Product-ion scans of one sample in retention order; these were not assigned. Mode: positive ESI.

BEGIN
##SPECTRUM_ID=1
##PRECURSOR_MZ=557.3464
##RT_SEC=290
#Peak m/z	rel_int
111.0776	53.2
135.0809	63.3
151.1122	100.0
157.1132	41.7
171.1170	56.8
172.1634	41.0
179.1046	45.3
184.0779	51.1
184.1346	40.3
195.0976	40.3
207.1178	43.2
211.1321	60.4
221.1119	43.2
227.1309	90.6
228.1333	50.3
230.0777	41.0
231.1225	54.0
265.1405	41.7
267.1244	75.5
277.2133	42.5
280.0798	40.3
321.2129	56.1
333.2098	64.0
335.1947	48.9
343.2079	51.8
363.2203	45.3
369.2405	46.0
419.2455	48.2
443.2419	87.1
463.2630	48.2
489.2730	47.5
537.4398	40.3
543.3289	59.0
544.3352	52.5
555.2560	40.3
555.3066	46.8
END

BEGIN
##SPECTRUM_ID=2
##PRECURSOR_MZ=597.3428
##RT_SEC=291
#Peak m/z	rel_int
109.0950	17.2
131.0803	15.3
134.9654	15.6
144.0778	15.6
162.0872	17.2
167.0675	17.2
169.0879	15.3
176.0798	15.3
189.1156	15.6
202.1285	15.0
210.1336	15.3
215.1340	19.4
227.1251	22.2
230.2406	15.6
231.1005	15.8
242.0813	15.6
249.0896	17.5
261.1520	15.8
266.1389	16.4
272.1562	16.4
351.2147	18.1
354.0792	17.2
367.1786	15.3
379.2149	27.8
388.2568	16.7
401.2568	20.6
410.2210	15.6
423.2068	15.0
437.2112	23.3
437.2795	26.4
493.5291	16.1
569.3160	16.4
577.3169	15.8
594.3254	17.8
595.2525	21.7
595.3348	100.0
END

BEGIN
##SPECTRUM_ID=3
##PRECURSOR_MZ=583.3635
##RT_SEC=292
#Peak m/z	rel_int
95.0859	27.2
109.0995	24.8
123.0806	29.9
125.0934	20.8
153.0883	20.5
165.0903	20.5
171.1040	27.5
173.0932	17.5
183.1032	25.1
187.0987	20.2
197.0782	47.4
207.0972	20.5
211.0920	51.1
213.1075	26.3
227.1239	29.9
261.1137	22.4
267.1279	29.0
365.2207	20.2
375.2022	18.4
394.2377	19.6
395.2058	100.0
396.2019	37.8
397.2130	21.1
399.2120	24.2
403.4551	17.5
409.2191	58.9
419.2332	17.8
423.1976	59.8
425.2056	17.5
437.2143	21.4
438.2326	21.1
563.3429	28.4
565.3238	19.0
580.3491	32.0
580.3867	20.8
581.3331	84.2
END

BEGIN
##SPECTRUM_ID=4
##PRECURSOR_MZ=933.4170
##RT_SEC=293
#Peak m/z	rel_int
105.0714	44.7
122.0373	45.5
123.0824	44.7
138.0649	45.5
142.0752	68.3
142.0965	51.2
157.0999	65.0
159.0365	63.4
166.0807	47.2
177.0524	56.9
177.0993	43.9
180.1175	44.7
189.0923	43.9
193.1211	87.8
206.1347	49.6
216.1400	50.4
220.0725	47.2
277.1568	51.2
279.1257	52.8
290.1858	60.2
309.1623	56.9
317.1656	69.9
349.1576	52.8
377.2209	64.2
393.2256	43.9
420.2666	47.2
432.2588	44.7
463.2659	61.0
466.2883	54.5
469.2860	49.6
519.2899	45.5
547.3578	61.8
563.2314	52.0
739.2546	53.6
931.4886	100.0
931.5656	57.7
END

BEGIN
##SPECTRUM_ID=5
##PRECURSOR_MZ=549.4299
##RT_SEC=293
#Peak m/z	rel_int
105.0775	7.6
107.0846	7.3
136.1208	7.1
144.0565	9.4
162.0950	7.0
191.1066	10.8
193.1216	10.4
220.0725	7.9
221.1154	7.0
222.0297	7.0
223.1399	7.7
227.1294	10.6
238.1129	7.3
252.1782	7.3
261.1073	9.5
267.1563	11.0
293.1690	10.1
319.1898	8.1
366.1433	7.3
375.2446	8.2
391.2348	8.6
393.1724	7.0
403.2115	8.0
419.2440	7.3
431.2660	10.8
432.2813	7.9
433.3016	9.3
446.3416	7.9
447.2621	9.7
449.2903	8.6
492.3641	7.2
533.3155	8.0
546.3535	11.2
547.2542	12.1
547.3016	10.6
547.3583	100.0
END

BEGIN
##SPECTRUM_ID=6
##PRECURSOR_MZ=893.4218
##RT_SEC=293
#Peak m/z	rel_int
112.1140	13.1
117.0353	17.4
123.0839	10.7
137.0587	43.7
145.0280	65.7
152.1139	11.6
177.0544	100.0
178.0594	58.0
191.0970	12.0
201.0587	11.4
205.0464	13.0
211.1121	12.0
234.0614	10.9
239.1327	10.9
247.0634	13.3
265.0846	12.2
266.0814	14.3
277.1393	11.3
281.1760	14.6
285.1184	14.3
299.1263	10.9
299.1848	16.7
315.1156	12.0
331.2239	10.9
345.1746	11.6
353.1896	11.6
355.1144	13.5
365.2497	15.0
480.2088	14.6
497.3083	18.0
499.7383	11.1
503.1893	10.7
563.3425	12.6
784.4414	14.1
889.5246	12.0
891.5009	21.2
END

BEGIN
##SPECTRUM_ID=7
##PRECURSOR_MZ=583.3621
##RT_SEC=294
#Peak m/z	rel_int
67.9875	21.0
103.0529	24.7
109.1004	22.8
119.0853	29.6
121.0987	19.5
125.0956	49.4
127.1040	19.5
157.0852	26.6
158.0844	19.9
163.1092	28.5
186.9435	19.9
187.1339	20.6
211.0981	28.8
227.1247	27.7
248.1052	21.4
313.1749	19.5
323.1845	24.3
355.8856	20.6
357.2193	21.7
365.1874	28.5
374.7006	19.9
395.2060	58.8
403.2392	22.5
409.2226	26.2
437.2173	26.6
438.2755	19.9
439.2494	25.9
464.2657	21.7
505.3369	20.6
521.3261	24.7
523.3576	28.8
564.3262	21.7
580.3546	27.7
581.2773	30.7
581.3312	49.8
581.3511	100.0
END

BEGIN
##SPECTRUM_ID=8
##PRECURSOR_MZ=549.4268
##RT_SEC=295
#Peak m/z	rel_int
79.0966	10.2
94.0300	9.5
97.1014	14.5
109.0616	9.2
161.1340	9.2
171.0795	13.4
171.1065	20.4
189.0673	10.2
193.1229	12.9
195.0972	12.4
203.0963	9.4
217.1453	11.8
219.1360	10.7
227.1283	14.5
250.1548	9.1
263.1597	16.1
267.1956	13.4
279.1509	11.6
335.1770	13.8
359.2369	14.0
361.2378	11.0
363.2214	12.7
387.2345	15.6
391.7376	11.1
405.1456	12.9
431.2578	9.9
433.2502	18.0
433.2910	10.3
449.2520	9.2
459.3143	11.4
461.9904	9.7
505.3272	11.9
514.3522	10.0
546.3406	19.1
547.2461	10.5
547.3561	100.0
END

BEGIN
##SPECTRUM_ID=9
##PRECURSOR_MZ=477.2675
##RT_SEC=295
#Peak m/z	rel_int
105.0674	17.5
136.1112	10.2
145.1010	11.3
155.1006	10.2
159.1228	10.6
163.0937	10.4
166.0759	10.2
183.0798	9.9
183.1401	11.1
201.1609	12.3
207.1005	9.7
211.1406	11.0
224.1607	12.1
227.1190	9.7
239.1797	11.5
264.1392	10.8
267.1211	9.9
267.1724	9.9
273.1705	10.0
317.1747	31.0
318.1735	11.9
333.1753	33.1
342.2687	9.9
383.2120	17.1
404.8134	9.9
405.1979	100.0
405.7342	11.9
406.2010	16.0
407.2296	9.9
413.1499	11.3
419.2364	9.9
434.3003	13.0
440.3324	10.0
475.2670	12.8
475.3038	24.5
475.3803	15.8
END

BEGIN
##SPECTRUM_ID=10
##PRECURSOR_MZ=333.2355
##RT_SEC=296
#Peak m/z	rel_int
99.0708	41.1
107.0845	57.4
125.8269	41.9
128.0652	43.4
141.0268	41.1
150.0677	54.3
151.1130	48.0
151.1400	38.0
153.0740	40.3
161.0936	41.1
164.1493	38.0
165.1353	43.4
170.0536	38.0
170.0796	37.2
171.1237	38.0
177.1378	41.1
181.1603	68.2
181.1792	38.8
182.1591	44.2
197.1273	45.0
204.1655	41.9
216.1807	37.2
217.1170	48.8
219.0378	38.8
223.0901	69.8
225.1573	38.8
238.2229	37.2
255.2278	40.3
260.2313	45.7
273.1410	38.8
286.1489	51.2
289.1336	37.2
291.0472	39.5
302.7962	39.5
330.3806	41.9
331.1895	100.0
END

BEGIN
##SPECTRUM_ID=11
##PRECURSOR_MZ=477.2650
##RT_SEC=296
#Peak m/z	rel_int
105.0659	15.3
107.0855	22.6
117.0668	30.9
121.0650	18.2
125.0953	29.4
128.0786	15.0
137.1269	22.6
145.0986	15.6
147.9679	15.0
153.1330	15.9
157.8816	15.9
163.0962	15.3
177.0539	15.6
185.1124	16.8
186.1203	17.1
191.1427	16.2
192.0841	16.2
221.1589	15.0
243.1712	16.8
264.1908	15.9
273.1573	18.8
293.1950	15.9
317.1734	45.3
323.1946	16.2
331.1942	15.0
333.1783	32.1
334.1773	23.8
352.1580	16.5
401.2510	16.2
405.1974	100.0
406.1983	27.9
433.2565	25.6
461.2980	22.1
475.2756	20.3
475.2910	20.0
477.2674	40.6
END

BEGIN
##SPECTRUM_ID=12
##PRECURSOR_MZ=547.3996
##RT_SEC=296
#Peak m/z	rel_int
97.1010	41.7
171.1029	75.6
189.1244	23.4
191.1017	21.2
193.1210	24.1
199.1344	29.5
217.1420	34.5
227.1328	25.2
228.1264	23.6
229.1415	25.2
245.1384	29.7
246.1425	18.8
249.1509	18.8
249.1914	24.9
251.1240	21.0
261.1123	27.1
277.1795	18.6
279.1848	21.0
305.1714	19.4
319.1889	39.0
323.1467	23.6
333.2005	19.4
351.2062	43.5
357.1950	18.8
359.2398	24.9
360.2437	19.6
365.1385	23.9
370.2307	23.9
387.2391	63.4
431.2305	20.7
431.2751	26.3
447.2646	28.9
449.2895	21.5
478.2258	23.9
544.3691	18.8
545.3426	100.0
END

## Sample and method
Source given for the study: LapTop
MS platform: maXis
Study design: 47 runs from 96-well plate positions, measured on a maXis instrument.
Project: LapTop v2
